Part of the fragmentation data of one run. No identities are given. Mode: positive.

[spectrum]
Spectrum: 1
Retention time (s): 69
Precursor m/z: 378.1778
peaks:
105.0338;10 / 114.0658;100 / 115.0671;5 / 121.0283;5 / 130.0515;6 / 136.0727;4
138.0897;5 / 139.0786;6 / 165.0546;4 / 183.0645;15 / 184.0682;3 / 197.1282;6
200.0710;20 / 201.0720;4 / 202.0477;87 / 203.1178;5 / 204.1022;12 / 205.0930;6

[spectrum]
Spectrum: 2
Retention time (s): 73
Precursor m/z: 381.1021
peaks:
105.0352;4 / 114.0654;10 / 118.0645;4 / 118.0872;3 / 147.0731;2 / 188.0657;2
196.0535;5 / 202.0474;100 / 203.0502;10 / 204.0995;5 / 205.0865;3 / 206.0414;2
206.0795;6 / 207.0678;3 / 208.0974;8 / 295.1026;16 / 296.0987;3 / 339.0912;2

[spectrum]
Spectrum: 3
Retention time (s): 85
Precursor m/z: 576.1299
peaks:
174.0212;19 / 192.0331;30 / 210.0442;41 / 218.0109;37 / 228.0552;25 / 236.0238;50
254.0332;100 / 255.0394;13 / 272.0451;23 / 287.0984;12 / 327.1016;31 / 345.1108;17
371.0891;13 / 383.0840;17 / 397.0706;46 / 398.0730;11 / 415.0804;67 / 416.0900;12

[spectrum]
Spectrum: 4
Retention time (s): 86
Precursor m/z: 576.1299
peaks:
174.0228;22 / 192.0331;26 / 210.0432;33 / 218.0125;35 / 228.0533;29 / 236.0224;40
254.0333;100 / 272.0434;25 / 309.0875;12 / 327.1018;31 / 345.1140;24 / 353.0794;14
371.0922;12 / 383.0844;12 / 397.0717;70 / 398.0805;12 / 415.0833;94 / 416.0863;24

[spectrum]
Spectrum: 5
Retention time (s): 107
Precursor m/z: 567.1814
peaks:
129.0677;8 / 130.0494;15 / 131.0539;2 / 259.0769;8 / 260.0737;2 / 265.1192;6
277.0849;20 / 287.1006;18 / 288.1021;4 / 303.0741;100 / 304.0769;14 / 304.1601;3
305.0704;5 / 306.0838;3 / 309.0832;2 / 523.1854;2

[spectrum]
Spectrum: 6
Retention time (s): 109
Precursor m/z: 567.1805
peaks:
129.0658;4 / 130.0481;24 / 234.0211;5 / 259.0760;14 / 265.1198;8 / 277.0847;30
278.0887;6 / 287.1018;19 / 303.0741;100 / 304.0769;16 / 304.1266;11 / 305.0750;7
344.1276;5

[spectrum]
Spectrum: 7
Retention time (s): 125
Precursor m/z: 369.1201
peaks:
117.0323;11 / 130.0645;11 / 145.0278;59 / 146.0323;3 / 149.0608;10 / 149.1063;3
163.0391;8 / 176.0691;5 / 177.0545;100 / 178.0578;12 / 179.0655;3 / 190.0851;4
193.0498;16 / 194.0546;4 / 194.0804;54 / 195.0670;6 / 195.0843;6 / 195.1123;7

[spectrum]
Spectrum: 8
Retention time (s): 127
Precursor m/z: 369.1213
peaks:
117.0325;14 / 121.0250;3 / 130.0642;10 / 145.0278;57 / 146.0300;6 / 147.0443;3
149.0585;12 / 176.0701;9 / 177.0542;100 / 177.1017;3 / 178.0569;15 / 190.0856;3
193.0512;12 / 193.0828;3 / 194.0812;27 / 195.0819;5 / 195.1139;9 / 196.0929;3

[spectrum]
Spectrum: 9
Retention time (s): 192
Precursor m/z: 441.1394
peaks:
113.0216;5 / 119.0501;5 / 137.0592;95 / 138.0621;9 / 141.0170;7 / 151.0747;100
152.0777;8 / 191.1106;6 / 205.0856;5 / 233.1187;7 / 245.0820;4 / 247.0963;9
249.1112;6 / 262.1789;5 / 263.0928;11 / 263.1383;4 / 264.1231;5 / 265.1047;8

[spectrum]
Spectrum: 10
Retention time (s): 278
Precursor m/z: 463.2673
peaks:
109.1007;3 / 119.0855;4 / 121.1014;4 / 145.0994;3 / 147.1145;5 / 149.1335;3
159.1174;6 / 161.1310;4 / 173.1339;5 / 187.1488;4 / 189.1639;7 / 201.1632;3
209.1168;100 / 210.1205;12 / 213.1623;3 / 251.1275;38 / 252.1328;6 / 269.2258;8

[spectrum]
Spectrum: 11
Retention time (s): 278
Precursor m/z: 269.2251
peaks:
81.0677;2 / 91.0529;3 / 93.0707;3 / 105.0712;3 / 107.0860;4 / 119.0854;4
131.0850;3 / 135.0434;4 / 135.1168;3 / 139.0383;10 / 145.1006;3 / 153.0542;17
153.1027;11 / 154.1051;3 / 209.1173;100 / 210.1194;15 / 213.1630;4 / 269.2255;5

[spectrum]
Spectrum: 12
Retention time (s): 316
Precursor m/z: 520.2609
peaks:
93.0718;3 / 109.1051;2 / 161.1353;2 / 199.0193;2 / 217.0316;9 / 325.2151;20
326.2168;4 / 343.2252;100 / 344.2264;20 / 345.2316;3

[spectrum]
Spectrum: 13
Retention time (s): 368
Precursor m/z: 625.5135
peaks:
324.2497;3 / 329.9580;1 / 331.9499;2 / 351.9598;1 / 373.9592;2 / 393.9756;2
413.9781;1 / 415.9708;2 / 455.9892;3 / 475.9948;5 / 477.9911;5 / 540.0061;15
541.0058;2 / 542.0038;1 / 558.0167;6 / 559.0192;1 / 622.0297;100 / 623.0325;35

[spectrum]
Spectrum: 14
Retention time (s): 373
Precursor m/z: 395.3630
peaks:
83.0854;2 / 85.1023;1 / 97.0647;3 / 97.0998;2 / 107.0826;1 / 109.1004;1
124.1103;2 / 125.0961;2 / 163.1495;4 / 180.1761;9 / 181.1723;1 / 195.1843;2
197.2016;100 / 198.1866;22 / 199.1883;2 / 377.3531;61 / 378.3569;16 / 395.3628;60

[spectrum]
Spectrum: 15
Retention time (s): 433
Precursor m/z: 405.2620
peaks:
171.1381;5 / 405.2604;100

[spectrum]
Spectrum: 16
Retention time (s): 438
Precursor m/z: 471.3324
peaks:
80.9517;6 / 271.1496;11 / 272.1489;5 / 471.3289;100

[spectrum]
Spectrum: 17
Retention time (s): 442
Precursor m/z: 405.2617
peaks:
129.0184;11 / 293.1406;5 / 405.2621;100

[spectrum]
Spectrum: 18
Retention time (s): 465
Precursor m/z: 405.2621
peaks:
405.2615;100 / 405.3318;4

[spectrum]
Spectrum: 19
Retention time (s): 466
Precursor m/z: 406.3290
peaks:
405.2609;43 / 406.2647;7 / 406.3300;100

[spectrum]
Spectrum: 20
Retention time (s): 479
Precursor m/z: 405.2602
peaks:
403.3174;10 / 405.2612;100

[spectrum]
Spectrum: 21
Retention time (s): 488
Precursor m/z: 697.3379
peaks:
147.1166;3 / 239.0448;2 / 295.1094;1 / 337.0233;10 / 393.0858;17 / 394.0906;3
469.1210;4 / 525.1797;24 / 526.1824;6 / 581.2429;100 / 582.2463;29 / 583.2512;6
637.3056;72 / 638.3080;25 / 639.3117;5 / 659.2877;54 / 660.2906;14 / 661.2966;2

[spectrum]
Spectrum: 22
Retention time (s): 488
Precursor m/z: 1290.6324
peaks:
581.2411;22 / 582.2496;4 / 583.2450;3 / 637.3064;100 / 638.3076;35 / 639.3121;10
659.2874;39 / 660.2979;8

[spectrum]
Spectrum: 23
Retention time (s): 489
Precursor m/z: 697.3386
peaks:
197.0759;4 / 239.0462;3 / 283.2583;4 / 337.0247;13 / 393.0872;17 / 469.1190;5
525.1800;22 / 526.1852;13 / 527.1884;4 / 581.2465;100 / 582.2482;33 / 583.2472;5
637.3041;74 / 638.3102;26 / 639.3171;5 / 659.2901;54 / 660.2925;12

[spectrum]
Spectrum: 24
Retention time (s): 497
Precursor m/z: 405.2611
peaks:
91.0550;3 / 123.0416;4 / 403.3101;3 / 405.2605;100

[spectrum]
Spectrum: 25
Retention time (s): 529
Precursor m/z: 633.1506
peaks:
73.0479;3 / 164.9212;4 / 167.0534;3 / 223.0636;4 / 225.0592;8 / 287.0088;7
300.0581;6 / 301.0641;5 / 355.0693;8 / 356.0697;5 / 357.0701;12 / 358.0712;5
359.0379;4 / 633.1492;100

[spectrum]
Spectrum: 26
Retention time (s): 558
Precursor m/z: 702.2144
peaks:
73.0470;13 / 167.0539;12 / 223.0631;46 / 225.0429;20 / 281.0526;18 / 285.0095;34
297.0834;14 / 299.0611;48 / 300.0617;14 / 341.0182;11 / 355.0703;100 / 356.0688;49
357.0656;20 / 359.0283;46 / 360.0280;18 / 371.1022;25 / 429.0875;24 / 430.0879;11

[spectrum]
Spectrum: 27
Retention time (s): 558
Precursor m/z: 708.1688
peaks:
123.0425;3 / 184.0704;4 / 207.0238;4 / 225.0459;4 / 227.0312;3 / 285.0095;2
287.0004;3 / 299.0830;3 / 301.0677;3 / 311.1692;3 / 355.0666;5 / 356.0709;5
357.0699;13 / 359.0628;3 / 360.0263;2 / 373.1037;2 / 432.0838;4 / 708.1667;100

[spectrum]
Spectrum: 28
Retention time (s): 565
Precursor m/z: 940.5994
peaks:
219.1732;1 / 415.1769;2 / 416.1789;3 / 417.1814;3 / 471.2316;2 / 472.2430;2
473.2428;3 / 527.3064;3 / 528.3044;3 / 529.3113;3 / 530.3124;2 / 582.2438;1
621.3029;2 / 638.3066;1 / 695.3690;2 / 937.5869;5 / 938.5829;5 / 940.5979;100

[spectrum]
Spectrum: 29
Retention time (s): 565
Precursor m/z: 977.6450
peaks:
415.1740;84 / 416.1808;22 / 471.2369;83 / 472.2397;26 / 527.3012;100 / 528.3043;31
563.2269;18 / 581.2393;40 / 582.2406;16 / 583.3614;10 / 619.2899;18 / 637.2969;27
639.4169;10 / 675.3543;18 / 676.3581;9 / 693.3637;27 / 731.4117;20 / 749.4291;15

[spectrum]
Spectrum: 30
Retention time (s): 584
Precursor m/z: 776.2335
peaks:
223.0639;34 / 225.0434;14 / 281.0515;16 / 285.0096;30 / 297.0825;14 / 299.0619;61
300.0625;14 / 341.0180;16 / 355.0693;100 / 356.0710;40 / 357.0662;24 / 359.0264;46
360.0297;12 / 371.1020;40 / 373.0942;11 / 429.0878;22 / 430.0893;12 / 445.1200;10

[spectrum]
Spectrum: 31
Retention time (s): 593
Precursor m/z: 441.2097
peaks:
89.0590;37 / 121.0641;52 / 123.0412;97 / 133.0856;40 / 137.0619;45 / 165.0911;88
181.0840;69 / 193.0828;81 / 209.0807;54 / 221.1155;46 / 233.1903;85 / 249.1058;40
255.1160;66 / 277.2153;76 / 295.1540;47 / 315.1808;100 / 439.2342;40 / 441.2085;68

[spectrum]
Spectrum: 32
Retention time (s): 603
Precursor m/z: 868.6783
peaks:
151.1475;2 / 199.1683;6 / 223.0967;4 / 227.2006;100 / 228.2052;18 / 237.1096;3
255.2311;99 / 256.2347;17 / 283.2609;4 / 387.3072;2 / 403.1775;2 / 868.6743;13

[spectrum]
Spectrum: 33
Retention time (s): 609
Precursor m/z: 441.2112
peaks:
114.0664;39 / 121.0633;83 / 123.0420;100 / 133.0865;66 / 137.0555;38 / 165.0903;92
177.1223;38 / 179.1020;44 / 195.0995;41 / 197.0802;45 / 235.1282;35 / 237.1068;57
239.0836;42 / 239.1487;39 / 277.2146;40 / 315.1810;53 / 439.2332;62

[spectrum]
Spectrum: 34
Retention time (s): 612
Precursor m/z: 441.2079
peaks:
89.0592;43 / 109.0994;27 / 114.0643;31 / 121.0621;92 / 123.0405;38 / 133.0849;100
137.0548;29 / 165.0885;32 / 209.0762;36 / 233.1890;28 / 237.1081;30 / 251.1270;30
277.2172;62 / 293.1333;28 / 315.1784;32 / 439.2256;34

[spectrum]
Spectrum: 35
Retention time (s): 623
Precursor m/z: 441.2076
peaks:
89.0592;58 / 114.0663;47 / 121.0640;100 / 123.0429;34 / 133.0850;79 / 137.0603;27
139.0736;28 / 165.0901;52 / 177.1148;34 / 181.0865;24 / 183.0636;27 / 197.0780;28
209.0795;29 / 233.1934;26 / 235.1336;25 / 251.1228;31 / 315.1765;58 / 439.2299;26

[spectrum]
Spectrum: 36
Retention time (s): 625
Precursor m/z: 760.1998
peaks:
73.0453;10 / 91.0564;8 / 223.0614;50 / 225.0457;16 / 281.0498;19 / 285.0099;27
286.0099;9 / 287.0072;7 / 299.0632;68 / 300.0625;10 / 355.0702;100 / 356.0693;36
357.0688;16 / 359.0296;28 / 361.0241;9 / 371.1012;31 / 429.0860;18 / 430.0887;8

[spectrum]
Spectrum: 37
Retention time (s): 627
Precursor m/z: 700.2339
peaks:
223.0635;37 / 225.0408;19 / 281.0517;19 / 285.0111;33 / 299.0590;44 / 300.0610;22
301.0584;13 / 355.0683;100 / 356.0750;23 / 357.0678;28 / 359.0264;37 / 360.0303;12
371.1024;27 / 372.1020;11 / 429.0890;16 / 645.3685;15 / 697.6454;24 / 698.6469;14

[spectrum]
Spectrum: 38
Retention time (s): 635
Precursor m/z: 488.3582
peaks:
121.0631;100 / 133.0883;58 / 165.0893;46 / 233.1933;67 / 471.3338;44

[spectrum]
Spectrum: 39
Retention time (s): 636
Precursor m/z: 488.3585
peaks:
121.0616;76 / 123.0412;92 / 123.0780;63 / 141.0523;51 / 147.0806;59 / 165.0905;100
195.0984;53 / 233.1877;67 / 277.2180;89

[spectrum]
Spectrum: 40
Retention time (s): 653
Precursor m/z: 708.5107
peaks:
197.0797;2 / 361.2352;2 / 383.1416;5 / 439.2032;9 / 440.2036;5 / 495.2648;74
496.2663;27 / 497.2754;3 / 551.3278;92 / 552.3292;28 / 553.3387;5 / 607.3907;100
608.3943;42 / 609.3915;6 / 663.4539;75 / 664.4542;34 / 665.4628;8 / 708.5088;18

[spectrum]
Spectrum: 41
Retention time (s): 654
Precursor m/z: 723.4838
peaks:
383.1358;1 / 439.2023;7 / 440.2059;3 / 495.2652;44 / 496.2679;15 / 497.2726;3
551.3275;54 / 552.3306;17 / 553.3325;4 / 607.3912;48 / 608.3925;22 / 609.3954;4
663.4520;35 / 664.4562;18 / 665.4564;3 / 685.4340;100 / 686.4382;31 / 687.4421;3

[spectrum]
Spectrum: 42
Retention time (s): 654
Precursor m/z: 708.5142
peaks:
383.1398;2 / 439.2050;14 / 440.2073;3 / 495.2671;85 / 496.2720;27 / 497.2732;5
551.3300;100 / 552.3350;35 / 553.3381;6 / 607.3928;84 / 608.3962;38 / 609.3996;9
663.4562;68 / 664.4594;29 / 665.4651;10 / 666.4694;1 / 687.4751;1 / 708.5142;16

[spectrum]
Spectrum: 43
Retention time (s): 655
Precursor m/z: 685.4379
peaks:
496.2695;1 / 497.2749;2 / 552.3352;1 / 553.3357;2 / 608.3969;1 / 609.3981;2
665.4641;2 / 685.4379;100

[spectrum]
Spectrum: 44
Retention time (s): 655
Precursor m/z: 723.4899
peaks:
60.0813;2 / 439.2047;9 / 440.2049;2 / 495.2681;38 / 496.2692;15 / 497.2704;3
551.3307;49 / 552.3343;14 / 553.3370;4 / 607.3937;44 / 608.3969;19 / 609.4007;4
663.4575;26 / 664.4599;13 / 665.4635;3 / 685.4383;100 / 686.4416;35 / 687.4473;4

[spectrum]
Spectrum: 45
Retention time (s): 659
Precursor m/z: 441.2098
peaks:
89.0600;35 / 121.0618;100 / 133.0857;34 / 179.1017;34 / 181.0837;37 / 205.0821;38
209.0817;65 / 253.1061;35 / 311.1461;34

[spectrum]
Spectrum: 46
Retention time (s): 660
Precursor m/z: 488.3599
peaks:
121.0638;22 / 123.0413;24 / 123.0794;30 / 165.0928;17 / 197.0751;17 / 233.1880;29
253.1371;14 / 359.2099;23 / 488.3662;100

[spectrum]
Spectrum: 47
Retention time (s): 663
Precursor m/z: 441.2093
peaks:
89.0589;55 / 121.0639;86 / 123.0392;34 / 133.0862;100 / 181.0780;29 / 197.0769;41
209.1151;41 / 233.1901;68 / 237.1137;31 / 239.1464;39 / 255.1190;39 / 267.1257;36
271.1545;39 / 281.1303;29 / 315.1811;64 / 439.2281;30

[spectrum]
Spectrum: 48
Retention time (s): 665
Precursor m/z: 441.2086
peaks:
121.0645;84 / 123.0413;86 / 133.0869;100 / 177.1124;30 / 197.0756;28 / 209.0779;31
237.1100;33 / 239.1443;49 / 267.1194;34 / 315.1818;34

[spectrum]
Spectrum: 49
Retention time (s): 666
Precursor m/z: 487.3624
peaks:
99.0783;4 / 121.0632;5 / 123.0427;13 / 133.0851;8 / 147.0810;5 / 195.1021;6
277.2135;5 / 487.3620;100

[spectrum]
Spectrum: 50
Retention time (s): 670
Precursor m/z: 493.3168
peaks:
123.0416;7 / 179.0676;5 / 283.1713;6 / 287.1506;5 / 351.1767;8 / 491.2982;7
491.3372;6 / 493.3165;100

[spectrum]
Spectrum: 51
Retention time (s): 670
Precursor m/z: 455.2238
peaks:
133.0848;100 / 193.0965;41 / 251.0916;49 / 453.2125;43 / 455.2191;51

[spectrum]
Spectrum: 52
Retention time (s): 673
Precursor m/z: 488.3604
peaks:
123.0388;16 / 165.0924;15 / 209.1195;16 / 283.1188;15 / 488.3635;100

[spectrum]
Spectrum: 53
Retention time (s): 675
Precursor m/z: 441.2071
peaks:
89.0581;40 / 121.0638;100 / 123.0414;56 / 165.0900;43 / 179.1070;30 / 183.0634;42
197.0767;36 / 233.1888;40 / 237.1098;68 / 315.1883;42 / 439.2040;28

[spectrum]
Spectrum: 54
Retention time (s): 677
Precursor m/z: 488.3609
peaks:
123.0423;36 / 123.0796;39 / 133.0922;21 / 137.0549;22 / 165.0930;33 / 233.1904;25
277.2181;35 / 359.2040;24 / 488.3646;100

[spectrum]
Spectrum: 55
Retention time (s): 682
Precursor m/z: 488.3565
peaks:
139.0736;17 / 233.1873;19 / 277.2117;34 / 488.3590;100

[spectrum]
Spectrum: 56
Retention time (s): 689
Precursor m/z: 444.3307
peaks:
121.0636;42 / 147.0780;29 / 165.0905;26 / 179.0684;15 / 181.0809;13 / 193.0865;17
233.1878;32 / 235.1302;15 / 315.1750;26 / 444.3359;100

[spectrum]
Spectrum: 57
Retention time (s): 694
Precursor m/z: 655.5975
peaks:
109.1003;4 / 123.0401;5 / 125.1382;5 / 133.0838;5 / 209.0781;6 / 237.1102;5
253.1025;4 / 255.1202;5 / 295.1469;5 / 655.6009;100

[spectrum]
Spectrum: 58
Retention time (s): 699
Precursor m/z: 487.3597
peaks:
133.0848;8 / 237.1135;5 / 485.3472;5 / 487.3600;100

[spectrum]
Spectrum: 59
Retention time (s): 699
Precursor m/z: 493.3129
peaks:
137.0541;6 / 197.0773;5 / 265.1027;5 / 491.2284;6 / 491.2594;7 / 491.3202;6
493.3105;100

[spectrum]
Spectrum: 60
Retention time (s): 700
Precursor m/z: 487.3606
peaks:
121.0649;5 / 123.0394;5 / 165.0987;6 / 277.2149;5 / 487.3593;100

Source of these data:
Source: Homo sapiens
Acquired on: maXis
Run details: material: urine; treatment: flash freeze
Title: Urine Storage Study 5.16.22
